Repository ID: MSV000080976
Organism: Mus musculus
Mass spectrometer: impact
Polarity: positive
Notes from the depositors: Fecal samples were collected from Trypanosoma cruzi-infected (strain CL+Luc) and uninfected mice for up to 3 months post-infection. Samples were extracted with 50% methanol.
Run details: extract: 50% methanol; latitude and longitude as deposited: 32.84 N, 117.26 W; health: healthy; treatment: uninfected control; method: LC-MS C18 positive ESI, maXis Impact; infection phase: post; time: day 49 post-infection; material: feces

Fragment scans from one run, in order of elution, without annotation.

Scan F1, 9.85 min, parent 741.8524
{"peaks": [[740.098, 20], [739.752, 32], [739.509, 41], [739.247, 22], [739.141, 29], [738.811, 40], [738.495, 22], [737.486, 20], [688.115, 40], [687.792, 42], [687.456, 39], [663.442, 24], [505.316, 22], [454.282, 21], [349.183, 24], [319.172, 21], [233.179, 52], [175.136, 62], [157.129, 52], [137.112, 21], [133.091, 34], [117.096, 100], [115.080, 53], [108.090, 28], [99.084, 54], [87.049, 44]]}

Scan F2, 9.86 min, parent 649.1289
{"peaks": [[647.449, 100], [631.912, 19], [631.672, 26], [621.420, 27], [563.376, 23], [551.337, 24], [505.336, 29], [493.298, 27], [477.306, 20], [468.298, 20], [447.294, 38], [391.231, 23], [389.251, 47], [377.216, 22], [347.208, 22], [233.176, 23], [177.118, 22], [175.138, 70], [157.124, 19], [133.091, 32], [117.096, 63], [115.079, 24], [108.089, 30], [99.084, 43], [81.036, 23]]}

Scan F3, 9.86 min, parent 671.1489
{"peaks": [[669.469, 100], [669.110, 17], [668.773, 25], [668.441, 21], [668.097, 37], [649.772, 21], [649.440, 20], [649.103, 28], [648.769, 26], [621.421, 15], [563.378, 17], [545.367, 14], [541.351, 14], [512.327, 14], [505.334, 19], [454.289, 21], [447.295, 27], [425.269, 17], [421.243, 14], [409.274, 15], [396.247, 20], [389.253, 26], [380.247, 15], [233.179, 19], [175.137, 25], [157.126, 17], [117.095, 34], [87.048, 22]]}

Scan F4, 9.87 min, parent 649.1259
{"peaks": [[647.456, 91], [631.658, 24], [622.421, 23], [621.417, 38], [579.376, 23], [551.340, 23], [505.333, 35], [503.318, 24], [493.298, 23], [468.297, 27], [447.291, 64], [435.256, 37], [431.266, 23], [391.236, 25], [389.251, 44], [380.250, 25], [377.221, 25], [333.192, 28], [313.200, 38], [175.136, 82], [157.129, 44], [133.091, 39], [117.095, 100], [115.078, 31], [108.091, 45], [99.086, 34], [89.064, 34], [87.049, 41]]}

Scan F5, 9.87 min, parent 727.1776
{"peaks": [[725.472, 50], [724.799, 69], [724.460, 58], [723.477, 58], [707.805, 34], [707.464, 45], [685.701, 30], [685.213, 67], [684.954, 48], [678.444, 36], [673.784, 38], [673.451, 49], [673.111, 53], [672.767, 50], [651.427, 41], [541.356, 36], [505.338, 33], [504.334, 37], [447.288, 40], [410.258, 33], [396.248, 30], [389.258, 41], [177.116, 67], [175.137, 62], [133.090, 100], [117.096, 48], [115.079, 74], [99.086, 49]]}

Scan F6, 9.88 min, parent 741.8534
{"peaks": [[739.770, 30], [739.495, 56], [739.266, 32], [738.801, 41], [727.482, 31], [727.148, 37], [726.829, 30], [688.121, 34], [687.794, 30], [687.459, 31], [621.415, 27], [563.384, 28], [505.330, 39], [447.293, 31], [433.272, 32], [424.267, 40], [233.180, 38], [175.136, 89], [157.126, 83], [133.092, 33], [117.097, 100], [115.079, 64], [108.090, 27], [99.085, 70], [89.063, 27], [87.050, 76]]}

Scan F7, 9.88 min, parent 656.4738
{"peaks": [[654.432, 75], [654.180, 50], [654.095, 41], [653.926, 77], [653.766, 40], [653.680, 68], [653.430, 100], [634.424, 27], [634.095, 33], [621.415, 32], [519.333, 30], [505.335, 30], [490.315, 23], [461.793, 28], [461.291, 26], [447.296, 68], [438.285, 29], [432.273, 43], [403.253, 32], [389.250, 35], [377.218, 29], [371.246, 26], [313.203, 23], [233.177, 34], [175.137, 38], [117.095, 70], [115.081, 27], [87.050, 24]]}

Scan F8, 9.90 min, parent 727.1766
{"peaks": [[725.463, 51], [724.506, 48], [724.459, 65], [724.133, 74], [723.471, 47], [712.461, 41], [673.457, 73], [673.115, 59], [672.784, 50], [637.420, 46], [512.830, 44], [505.328, 58], [496.322, 46], [489.328, 45], [447.290, 46], [410.256, 42], [405.256, 41], [403.247, 45], [233.177, 58], [175.137, 81], [157.124, 70], [133.089, 56], [117.094, 75], [115.079, 67], [108.089, 44], [99.084, 100], [89.065, 45], [87.050, 54]]}

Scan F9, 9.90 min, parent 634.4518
{"peaks": [[632.419, 16], [632.164, 37], [631.917, 71], [631.663, 100], [631.412, 93], [621.418, 17], [565.363, 10], [563.378, 17], [505.337, 19], [447.296, 24], [438.296, 9], [409.267, 11], [405.242, 10], [391.231, 14], [389.257, 20], [388.246, 12], [371.251, 10], [313.199, 11], [233.179, 15], [215.147, 10], [175.137, 12], [157.128, 12], [117.093, 19], [115.079, 9], [87.048, 13]]}

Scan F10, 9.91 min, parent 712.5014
{"peaks": [[710.988, 66], [710.727, 62], [710.476, 65], [709.994, 41], [709.791, 46], [709.463, 100], [709.142, 39], [708.804, 31], [679.456, 40], [658.780, 47], [658.437, 38], [658.091, 36], [637.414, 32], [579.373, 30], [563.376, 33], [551.348, 29], [507.320, 29], [449.278, 30], [447.295, 32], [405.248, 32], [403.251, 34], [175.137, 81], [157.126, 33], [133.091, 50], [117.096, 90], [115.079, 61], [99.085, 34], [89.064, 33]]}

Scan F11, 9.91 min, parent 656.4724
{"peaks": [[654.436, 82], [654.098, 39], [653.933, 62], [653.761, 27], [653.675, 64], [653.433, 99], [634.770, 32], [634.433, 100], [634.102, 58], [621.422, 33], [563.377, 42], [519.326, 25], [505.344, 43], [447.294, 34], [438.289, 26], [432.269, 25], [409.768, 25], [403.250, 30], [389.255, 31], [380.245, 29], [345.210, 40], [175.138, 43], [157.125, 25], [151.090, 23], [117.095, 53], [115.079, 27], [99.085, 35], [87.049, 24]]}

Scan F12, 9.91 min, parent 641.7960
{"peaks": [[640.096, 28], [639.764, 57], [639.425, 100], [639.087, 31], [638.912, 48], [638.755, 44], [638.661, 45], [638.424, 64], [638.188, 39], [621.414, 26], [563.374, 45], [526.845, 27], [526.339, 30], [505.333, 42], [497.317, 40], [447.295, 55], [439.280, 57], [410.265, 41], [409.269, 44], [389.251, 61], [381.240, 42], [380.244, 30], [333.192, 32], [313.204, 39], [175.137, 36], [157.125, 29], [117.095, 68], [99.085, 28]]}

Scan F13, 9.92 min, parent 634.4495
{"peaks": [[632.421, 34], [632.167, 31], [631.916, 72], [631.663, 100], [631.419, 70], [621.420, 30], [563.375, 27], [505.337, 49], [475.310, 15], [448.296, 20], [447.298, 38], [389.251, 37], [380.251, 20], [331.214, 16], [233.178, 19], [186.127, 20], [175.137, 27], [157.127, 17], [117.096, 52], [115.079, 15], [108.091, 18], [99.086, 24], [87.050, 20]]}

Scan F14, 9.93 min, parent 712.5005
{"peaks": [[710.979, 59], [710.734, 72], [710.483, 100], [710.239, 44], [709.801, 39], [709.477, 91], [697.806, 37], [695.459, 55], [668.435, 38], [663.441, 35], [658.436, 36], [551.345, 35], [505.326, 52], [475.311, 38], [447.292, 45], [433.280, 36], [417.257, 36], [389.252, 51], [233.181, 57], [175.136, 86], [157.126, 44], [133.090, 79], [117.092, 73], [115.079, 72], [108.090, 40], [99.085, 37], [89.064, 63]]}

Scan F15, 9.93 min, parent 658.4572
{"peaks": [[656.932, 46], [655.443, 35], [654.946, 43], [635.098, 47], [634.768, 61], [634.430, 70], [634.092, 99], [621.422, 30], [563.376, 32], [505.339, 53], [467.311, 27], [461.295, 44], [447.295, 69], [438.286, 34], [432.272, 29], [429.284, 32], [409.770, 34], [403.254, 34], [389.253, 51], [380.247, 48], [374.228, 43], [313.201, 30], [255.159, 29], [233.180, 34], [177.118, 45], [175.135, 34], [133.088, 34], [117.095, 100]]}

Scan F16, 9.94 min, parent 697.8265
{"peaks": [[696.218, 100], [695.970, 91], [695.784, 7], [695.726, 33], [695.469, 34], [695.229, 12], [695.106, 10], [694.981, 12], [694.781, 8], [685.459, 7], [684.969, 6], [679.461, 10], [678.948, 8], [563.373, 7], [505.337, 8], [447.297, 7], [391.238, 8], [389.254, 7], [347.204, 7], [177.115, 7], [175.136, 12], [157.126, 10], [132.105, 8], [117.094, 16], [115.080, 10], [108.090, 11], [89.065, 8], [87.049, 8]]}

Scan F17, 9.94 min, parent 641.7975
{"peaks": [[640.107, 54], [639.759, 63], [639.424, 100], [639.163, 37], [638.921, 66], [638.763, 36], [638.678, 58], [638.422, 63], [623.402, 41], [505.338, 62], [497.321, 53], [496.332, 37], [467.314, 36], [447.294, 90], [439.282, 46], [438.291, 50], [410.256, 51], [409.269, 42], [389.255, 69], [380.251, 51], [371.240, 36], [351.232, 51], [331.206, 34], [313.199, 33], [175.137, 57], [117.096, 60], [115.080, 35], [89.063, 34]]}

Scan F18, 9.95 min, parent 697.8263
{"peaks": [[696.221, 100], [695.968, 72], [695.725, 23], [695.475, 24], [695.229, 16], [694.977, 11], [694.788, 7], [679.460, 9], [678.941, 8], [678.458, 7], [678.119, 8], [607.401, 6], [540.359, 6], [535.345, 7], [505.331, 7], [504.331, 8], [496.337, 6], [447.293, 6], [419.262, 7], [409.273, 11], [389.253, 12], [361.219, 7], [233.178, 9], [175.136, 13], [157.127, 8], [133.090, 11], [117.095, 15], [99.084, 11]]}

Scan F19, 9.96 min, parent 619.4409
{"peaks": [[617.412, 18], [616.900, 32], [616.640, 24], [616.409, 34], [616.177, 17], [615.920, 23], [593.390, 18], [563.366, 25], [558.023, 36], [540.008, 100], [505.332, 27], [477.991, 43], [447.292, 31], [413.979, 17], [405.248, 17], [395.256, 21], [389.253, 38], [313.199, 18], [233.178, 33], [175.138, 28], [157.127, 27], [117.096, 71], [108.091, 23], [87.048, 26]]}

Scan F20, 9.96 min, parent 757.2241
{"peaks": [[737.508, 32], [698.138, 52], [697.799, 42], [679.459, 29], [621.418, 32], [583.396, 45], [554.872, 39], [554.377, 51], [525.853, 55], [525.356, 86], [505.336, 48], [496.835, 54], [496.332, 89], [467.814, 59], [467.311, 96], [447.295, 77], [438.794, 46], [438.289, 85], [409.772, 40], [409.270, 100], [389.252, 56], [380.249, 66], [351.228, 34], [186.128, 33], [175.134, 44], [157.125, 31], [117.095, 71], [115.080, 29]]}

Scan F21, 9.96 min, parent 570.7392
{"peaks": [[567.901, 58], [567.402, 63], [505.333, 60], [389.254, 94], [312.317, 100], [311.316, 83], [300.293, 59], [284.287, 73], [283.289, 63], [282.280, 68], [175.140, 68]]}

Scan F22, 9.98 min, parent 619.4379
{"peaks": [[617.411, 15], [617.157, 16], [616.644, 17], [616.398, 17], [616.175, 20], [615.920, 22], [593.386, 17], [563.383, 21], [558.014, 21], [540.005, 100], [505.335, 18], [477.993, 44], [455.996, 15], [447.294, 20], [393.973, 21], [389.255, 23], [331.210, 17], [313.202, 18], [233.178, 16], [175.137, 24], [117.095, 39], [108.089, 21], [87.049, 16]]}

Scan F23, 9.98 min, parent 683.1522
{"peaks": [[681.450, 29], [680.705, 26], [680.450, 58], [680.199, 32], [680.107, 32], [679.942, 40], [679.698, 47], [679.446, 100], [668.451, 34], [668.178, 27], [593.396, 33], [563.385, 35], [525.351, 27], [505.334, 24], [447.293, 49], [446.291, 26], [389.253, 29], [387.243, 27], [361.224, 26], [233.177, 35], [175.135, 55], [157.126, 39], [133.090, 35], [117.096, 38], [115.079, 42], [108.088, 27], [99.084, 27]]}

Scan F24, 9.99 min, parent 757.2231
{"peaks": [[737.505, 38], [698.135, 52], [697.803, 59], [697.473, 35], [679.460, 32], [583.393, 50], [563.378, 37], [554.876, 37], [554.371, 64], [525.854, 55], [525.352, 75], [505.339, 37], [496.832, 54], [496.333, 98], [467.811, 43], [467.311, 100], [447.295, 63], [438.794, 38], [438.291, 98], [409.772, 53], [409.270, 99], [389.253, 56], [380.249, 66], [351.227, 42], [313.199, 34], [175.136, 54], [157.127, 33], [117.095, 74]]}

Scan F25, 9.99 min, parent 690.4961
{"peaks": [[688.790, 53], [688.459, 65], [688.121, 69], [687.788, 70], [687.449, 100], [668.120, 28], [634.427, 65], [634.096, 34], [570.366, 22], [512.332, 26], [505.337, 28], [483.308, 28], [461.291, 25], [454.277, 27], [447.295, 42], [438.289, 31], [425.266, 26], [421.242, 27], [403.246, 23], [396.243, 28], [389.252, 41], [363.203, 23], [175.136, 43], [157.127, 25], [133.091, 32], [117.095, 55], [115.080, 31], [99.084, 41]]}

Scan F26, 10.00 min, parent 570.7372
{"peaks": [[568.882, 57], [311.318, 74], [300.294, 68], [283.285, 100], [282.277, 78], [115.082, 56]]}

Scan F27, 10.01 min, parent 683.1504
{"peaks": [[680.935, 34], [680.464, 98], [679.962, 36], [679.694, 57], [679.458, 79], [621.421, 56], [563.377, 65], [505.334, 51], [491.315, 47], [447.294, 92], [389.252, 100], [380.253, 38], [371.243, 39], [233.180, 47], [175.138, 84], [157.125, 45], [137.111, 33], [133.091, 34], [117.095, 95], [115.080, 66], [108.091, 61], [99.086, 41], [87.048, 46]]}

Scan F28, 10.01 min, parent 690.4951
{"peaks": [[688.789, 37], [688.457, 100], [688.121, 93], [687.784, 70], [687.449, 78], [679.457, 51], [668.457, 62], [634.430, 57], [634.093, 53], [563.377, 36], [512.332, 36], [505.330, 47], [483.304, 42], [467.313, 48], [447.294, 85], [425.263, 37], [409.272, 40], [396.243, 38], [389.253, 78], [380.250, 35], [313.201, 37], [233.178, 45], [175.137, 81], [133.091, 50], [117.096, 98], [115.080, 70], [89.065, 47], [87.049, 36]]}

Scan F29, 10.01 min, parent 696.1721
{"peaks": [[694.456, 8], [694.128, 8], [693.797, 18], [693.458, 21], [693.128, 92], [692.792, 100], [692.459, 55], [679.463, 11], [621.416, 12], [563.379, 15], [541.354, 8], [505.336, 13], [447.295, 16], [438.290, 8], [425.258, 9], [389.250, 13], [380.248, 9], [313.203, 9], [175.136, 12], [133.090, 8], [117.095, 11], [99.086, 10], [87.049, 8]]}

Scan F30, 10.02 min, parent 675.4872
{"peaks": [[673.956, 100], [673.790, 12], [673.710, 22], [673.453, 28], [673.110, 20], [672.777, 18], [672.422, 9], [621.418, 7], [563.377, 7], [525.349, 7], [519.335, 8], [505.335, 7], [490.309, 10], [467.308, 8], [461.297, 10], [447.295, 13], [439.280, 7], [432.272, 10], [409.268, 7], [403.256, 9], [389.253, 9], [380.247, 7], [377.215, 9], [313.199, 8], [175.137, 9], [157.111, 7], [133.090, 8], [117.096, 9]]}

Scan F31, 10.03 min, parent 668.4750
{"peaks": [[666.711, 43], [666.458, 85], [666.212, 84], [665.451, 48], [621.420, 55], [563.377, 36], [505.333, 40], [475.304, 32], [447.295, 65], [395.254, 35], [389.249, 63], [380.251, 35], [371.240, 33], [313.202, 34], [233.181, 41], [186.129, 31], [175.135, 100], [157.126, 75], [157.109, 41], [133.090, 42], [117.096, 99], [115.080, 48], [87.049, 65], [81.036, 35]]}

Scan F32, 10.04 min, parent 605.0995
{"peaks": [[603.422, 100], [602.470, 19], [563.375, 21], [506.330, 16], [505.336, 32], [491.322, 21], [447.290, 23], [438.294, 17], [433.281, 16], [429.284, 18], [409.269, 18], [389.253, 33], [373.240, 17], [371.237, 16], [313.201, 20], [233.177, 16], [186.128, 16], [175.138, 44], [166.133, 23], [157.123, 22], [117.095, 57], [108.092, 19], [99.085, 23], [80.954, 16]]}

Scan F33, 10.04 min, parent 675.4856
{"peaks": [[673.952, 100], [673.787, 23], [673.710, 23], [673.453, 37], [673.111, 19], [672.778, 16], [621.416, 10], [563.374, 14], [519.337, 11], [505.330, 12], [490.314, 13], [461.799, 12], [461.295, 17], [447.294, 22], [438.293, 13], [432.773, 10], [432.271, 13], [431.283, 11], [409.267, 21], [403.251, 12], [389.253, 15], [380.247, 12], [233.178, 10], [175.137, 15], [151.088, 9], [133.089, 12], [117.095, 17], [115.079, 11]]}

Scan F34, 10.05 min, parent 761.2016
{"peaks": [[737.504, 44], [679.458, 24], [612.416, 27], [583.897, 29], [583.395, 32], [554.870, 29], [554.371, 42], [526.356, 27], [525.856, 52], [525.351, 54], [505.337, 34], [497.335, 28], [496.834, 45], [496.331, 100], [468.312, 29], [467.813, 62], [467.313, 79], [447.296, 52], [439.292, 31], [438.791, 53], [438.290, 89], [409.772, 36], [409.270, 68], [389.253, 38], [380.248, 53], [175.137, 40], [157.128, 27], [117.095, 57]]}

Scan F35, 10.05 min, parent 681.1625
{"peaks": [[679.453, 23], [679.192, 11], [679.125, 13], [678.945, 14], [678.786, 29], [678.454, 58], [678.117, 94], [677.785, 100], [677.451, 36], [621.420, 11], [563.376, 9], [519.337, 7], [505.337, 10], [461.293, 9], [447.292, 14], [409.270, 11], [389.254, 15], [380.253, 9], [371.243, 9], [233.179, 8], [186.129, 10], [175.136, 7], [157.126, 9], [117.095, 10], [115.081, 9], [87.049, 7]]}

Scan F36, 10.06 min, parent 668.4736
{"peaks": [[666.957, 41], [666.456, 71], [666.204, 88], [665.957, 38], [665.442, 59], [622.423, 52], [621.416, 56], [563.377, 66], [526.346, 42], [505.333, 85], [491.318, 51], [447.296, 87], [410.264, 43], [409.267, 41], [389.254, 81], [377.218, 45], [333.191, 43], [313.204, 61], [233.179, 63], [215.148, 47], [175.138, 91], [157.126, 76], [117.095, 100], [115.080, 52], [99.085, 44], [87.048, 61]]}

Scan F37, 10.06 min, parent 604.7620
{"peaks": [[563.376, 79], [549.362, 57], [505.336, 84], [460.301, 38], [448.296, 40], [447.295, 100], [433.276, 49], [431.283, 41], [409.267, 40], [402.262, 42], [389.253, 83], [175.139, 64], [157.124, 44], [117.095, 99], [115.082, 55], [108.091, 67], [107.971, 39]]}

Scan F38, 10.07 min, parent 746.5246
{"peaks": [[744.495, 24], [744.249, 59], [744.005, 68], [743.751, 71], [743.505, 100], [743.253, 21], [743.183, 19], [743.006, 45], [737.502, 31], [697.472, 21], [692.122, 24], [621.407, 19], [563.376, 26], [505.332, 31], [453.289, 19], [447.291, 42], [389.253, 27], [233.178, 47], [186.127, 25], [175.137, 54], [166.130, 20], [157.127, 39], [137.111, 34], [133.090, 28], [117.096, 83], [115.078, 23], [108.090, 50], [87.049, 35]]}

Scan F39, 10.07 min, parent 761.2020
{"peaks": [[737.501, 68], [621.417, 51], [612.420, 34], [583.897, 35], [583.399, 52], [563.375, 36], [554.877, 55], [554.372, 90], [525.851, 61], [525.352, 83], [505.337, 58], [496.835, 62], [496.331, 93], [468.313, 36], [467.814, 64], [467.312, 100], [447.294, 71], [439.301, 40], [438.791, 82], [438.291, 96], [409.771, 43], [409.271, 78], [389.251, 47], [380.753, 48], [380.249, 65], [175.137, 41], [157.126, 38], [117.096, 50]]}

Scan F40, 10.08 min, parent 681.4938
{"peaks": [[679.453, 23], [679.193, 14], [679.120, 9], [678.935, 6], [678.785, 26], [678.452, 78], [678.119, 100], [677.783, 61], [677.451, 10], [621.419, 10], [563.370, 7], [505.336, 13], [490.315, 6], [467.313, 7], [447.291, 7], [432.273, 7], [409.267, 6], [403.256, 6], [389.250, 10], [371.243, 6], [313.201, 6], [186.128, 7], [175.136, 10], [117.097, 11], [87.048, 6]]}

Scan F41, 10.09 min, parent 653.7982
{"peaks": [[652.194, 100], [651.938, 97], [651.430, 16], [621.419, 34], [565.354, 19], [563.372, 33], [533.348, 26], [506.349, 16], [505.334, 34], [467.314, 15], [447.291, 34], [438.291, 19], [417.266, 19], [409.273, 16], [389.251, 38], [388.246, 19], [347.205, 17], [331.209, 15], [313.203, 18], [233.179, 19], [175.137, 41], [157.127, 43], [117.096, 63], [115.080, 17], [108.089, 24], [99.085, 26], [87.049, 31], [81.037, 25]]}

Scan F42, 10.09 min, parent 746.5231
{"peaks": [[744.971, 21], [744.831, 21], [744.492, 23], [744.249, 49], [744.006, 100], [743.751, 87], [743.499, 76], [743.249, 35], [743.013, 50], [737.502, 26], [679.460, 20], [621.415, 30], [563.378, 32], [505.334, 42], [447.294, 31], [389.254, 28], [233.177, 28], [186.128, 37], [175.136, 50], [166.132, 37], [157.126, 32], [137.110, 36], [133.089, 21], [117.095, 94], [115.079, 53], [108.089, 40], [99.084, 33], [87.048, 21]]}

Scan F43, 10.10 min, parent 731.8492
{"peaks": [[729.488, 39], [729.123, 45], [728.808, 42], [728.508, 58], [728.254, 40], [715.963, 52], [712.470, 46], [678.457, 46], [678.112, 39], [677.786, 76], [677.446, 93], [482.317, 44], [447.279, 38], [446.288, 50], [424.272, 55], [417.266, 36], [377.215, 37], [175.135, 80], [166.095, 38], [157.126, 53], [133.089, 41], [117.095, 100], [115.080, 55], [99.086, 48], [89.064, 66], [87.048, 56]]}

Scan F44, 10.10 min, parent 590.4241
{"peaks": [[588.907, 12], [588.549, 40], [588.405, 25], [587.636, 11], [587.548, 100], [587.458, 12], [587.410, 20], [563.380, 16], [505.337, 25], [447.295, 16], [429.279, 12], [389.253, 21], [371.241, 10], [331.214, 9], [175.137, 28], [157.126, 20], [137.111, 8], [117.094, 22], [115.079, 9], [108.092, 11]]}

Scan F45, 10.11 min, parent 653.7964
{"peaks": [[652.191, 100], [651.942, 100], [637.419, 16], [621.420, 27], [563.374, 31], [533.352, 16], [525.352, 16], [505.338, 48], [467.311, 19], [463.283, 19], [447.294, 54], [438.293, 19], [417.266, 25], [405.247, 17], [391.239, 16], [389.253, 38], [388.247, 15], [233.178, 17], [175.136, 47], [157.124, 39], [117.095, 47], [108.090, 23], [87.048, 17]]}

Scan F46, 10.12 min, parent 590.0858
{"peaks": [[588.553, 44], [588.420, 22], [587.546, 100], [587.423, 26], [564.392, 12], [563.368, 23], [505.337, 13], [496.333, 20], [467.310, 16], [447.293, 38], [409.771, 18], [409.272, 12], [389.249, 38], [351.229, 16], [175.135, 17], [157.128, 12], [117.095, 36], [108.091, 32]]}

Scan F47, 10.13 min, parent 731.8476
{"peaks": [[729.492, 49], [728.983, 40], [728.492, 79], [728.241, 47], [717.480, 57], [693.448, 47], [677.787, 72], [677.448, 75], [563.366, 71], [505.340, 44], [490.309, 42], [482.307, 58], [475.308, 47], [447.282, 50], [438.286, 48], [389.249, 49], [186.130, 40], [175.133, 75], [157.127, 100], [133.089, 77], [117.095, 83], [115.079, 41], [108.090, 46], [99.082, 46], [87.049, 47]]}

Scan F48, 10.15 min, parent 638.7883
{"peaks": [[637.188, 100], [636.933, 79], [636.411, 22], [635.920, 28], [635.671, 66], [635.416, 80], [635.168, 55], [621.425, 27], [593.392, 22], [563.378, 28], [511.337, 17], [505.335, 35], [463.285, 19], [453.297, 19], [447.294, 41], [424.269, 19], [419.262, 20], [405.253, 19], [389.252, 42], [371.244, 18], [233.179, 21], [175.136, 30], [117.095, 52], [115.080, 18], [108.090, 48], [87.050, 28]]}

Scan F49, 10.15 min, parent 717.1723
{"peaks": [[715.467, 48], [714.464, 41], [713.481, 49], [709.476, 46], [697.468, 39], [663.441, 46], [663.115, 38], [621.422, 42], [511.840, 40], [483.304, 43], [468.302, 53], [453.289, 41], [439.282, 45], [432.271, 40], [419.265, 39], [403.253, 51], [233.179, 53], [175.136, 72], [157.127, 100], [133.088, 71], [117.095, 85], [115.079, 45], [87.049, 42]]}

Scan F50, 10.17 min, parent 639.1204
{"peaks": [[637.436, 92], [637.186, 100], [636.931, 72], [635.672, 60], [635.426, 20], [622.424, 21], [621.419, 24], [564.376, 22], [563.378, 39], [511.337, 22], [505.337, 38], [477.305, 29], [453.296, 20], [447.296, 58], [424.268, 22], [389.251, 46], [380.244, 21], [313.203, 23], [233.179, 23], [186.128, 24], [175.136, 39], [137.110, 21], [117.093, 43], [108.091, 28], [81.036, 21]]}

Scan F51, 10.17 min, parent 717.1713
{"peaks": [[679.460, 61], [653.417, 56], [622.424, 43], [563.376, 48], [512.326, 47], [505.328, 50], [482.317, 68], [475.302, 44], [447.294, 69], [438.289, 66], [409.269, 45], [396.239, 52], [389.250, 65], [380.247, 45], [175.138, 58], [157.114, 53], [133.090, 49], [117.096, 100], [115.080, 52], [99.086, 65], [87.050, 50]]}
